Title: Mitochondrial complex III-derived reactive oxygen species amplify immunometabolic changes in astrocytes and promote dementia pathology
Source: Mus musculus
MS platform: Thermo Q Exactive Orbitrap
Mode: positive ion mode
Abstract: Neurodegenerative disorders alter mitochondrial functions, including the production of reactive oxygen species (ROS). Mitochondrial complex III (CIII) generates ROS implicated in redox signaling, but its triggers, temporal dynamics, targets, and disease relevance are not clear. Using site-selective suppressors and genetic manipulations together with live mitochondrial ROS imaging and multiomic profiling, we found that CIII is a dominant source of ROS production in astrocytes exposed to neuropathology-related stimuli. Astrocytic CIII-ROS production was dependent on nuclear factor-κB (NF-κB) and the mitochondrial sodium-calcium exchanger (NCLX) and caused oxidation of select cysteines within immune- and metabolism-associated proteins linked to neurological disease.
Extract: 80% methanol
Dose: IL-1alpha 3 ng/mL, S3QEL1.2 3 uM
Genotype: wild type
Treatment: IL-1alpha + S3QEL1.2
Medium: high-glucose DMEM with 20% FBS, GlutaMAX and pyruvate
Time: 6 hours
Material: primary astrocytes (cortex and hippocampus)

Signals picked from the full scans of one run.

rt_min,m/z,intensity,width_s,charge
8.77,226.012,6.9e4,14,-
8.77,171.076,6.4e4,20,-
8.77,152.082,5.8e4,13,-
8.77,176.164,5.3e4,6,-
8.77,190.127,3.3e4,11,-
8.79,285.043,3.4e5,31,1
8.79,130.050,2.0e5,26,-
8.79,182.071,1.5e5,21,-
8.79,172.060,1.1e5,11,-
8.79,367.045,8.2e4,15,-
8.79,308.047,5.8e4,16,-
8.79,311.022,5.0e4,14,-
8.79,233.063,4.1e4,10,-
8.79,185.103,4.0e4,9,-
8.79,225.021,3.9e4,25,-
8.79,155.118,3.9e4,34,-
8.79,323.011,3.7e4,26,-
8.79,322.999,3.3e4,11,-
8.79,117.102,3.1e4,39,-
8.81,260.196,3.5e5,11,1
8.81,163.109,1.3e5,12,-
8.81,227.042,8.1e4,9,-
8.81,224.088,7.9e4,97,-
8.81,183.974,5.7e4,93,-
8.81,384.080,4.7e4,13,-
8.81,488.099,4.7e4,9,-
8.81,427.054,4.6e4,15,-
8.81,236.038,3.8e4,11,-
8.81,241.227,3.5e4,19,-
8.81,450.059,3.4e4,14,-
8.81,233.051,3.4e4,18,-
8.81,127.050,3.4e4,33,-
8.81,147.076,3.3e4,14,-
8.81,236.072,3.2e4,7,-
8.83,134.081,3.2e5,14,-
8.83,304.087,1.8e5,25,-
8.83,327.080,1.7e5,27,1
8.83,184.094,1.0e5,11,-
8.83,244.079,8.6e4,10,-
8.83,504.072,7.0e4,25,-
8.83,182.068,6.6e4,21,-
8.83,89.060,5.4e4,149,-
8.83,442.072,4.2e4,7,-
8.83,248.027,3.9e4,13,-
8.85,208.075,3.2e5,242,-
8.85,466.117,2.0e5,23,1
8.85,267.127,1.1e5,28,-
8.85,257.124,6.0e4,12,-
8.85,301.016,6.0e4,11,-
8.85,165.058,5.6e4,21,-
8.85,484.115,4.4e4,6,-
8.85,373.321,3.8e4,16,-
8.85,122.060,3.2e4,81,-
8.85,112.039,3.1e4,110,-
8.87,307.062,5.6e4,28,-
8.87,104.134,4.9e4,8,-
8.87,127.058,4.9e4,108,-
8.87,107.049,4.8e4,6,-
8.87,161.117,4.7e4,12,-
8.87,104.075,3.9e4,8,-
8.87,302.120,3.8e4,12,-
8.87,527.064,3.4e4,15,-
8.89,148.114,3.4e5,21,-
8.89,286.053,1.0e5,27,-
8.89,147.117,8.5e4,12,-
8.89,222.055,7.7e4,53,-
8.89,165.047,6.8e4,13,-
8.89,113.071,5.1e4,84,-
8.89,669.161,4.8e4,10,1
8.89,346.003,4.5e4,18,-
8.89,108.044,3.9e4,53,-
8.91,270.202,2.7e5,6,-
8.91,182.088,2.7e5,17,-
8.91,207.207,2.5e5,6,-
8.91,406.095,1.6e5,21,-
8.91,429.100,1.2e5,12,-
8.91,182.092,1.2e5,19,-
8.91,444.135,1.2e5,17,-
8.91,445.146,1.2e5,16,1
8.91,790.223,8.6e4,13,-
8.91,265.212,8.0e4,6,-
8.91,168.052,7.4e4,74,-
8.91,148.047,7.3e4,13,-
8.91,182.095,6.9e4,11,-
8.91,94.045,6.1e4,22,-
8.91,142.035,5.9e4,120,-
8.91,407.106,5.7e4,13,-
8.91,149.071,5.5e4,119,-
8.91,305.089,4.3e4,25,-
8.91,528.104,4.0e4,16,-
8.93,184.045,2.2e5,74,-
8.93,207.081,1.0e5,16,-
8.93,192.024,6.0e4,13,-
8.93,127.039,5.1e4,51,-
8.93,609.151,4.4e4,16,-
8.93,165.061,3.7e4,11,-
8.93,76.039,3.6e4,83,-
8.93,165.060,3.3e4,12,-
8.95,104.114,2.0e5,8,-
8.95,183.078,1.9e5,16,-
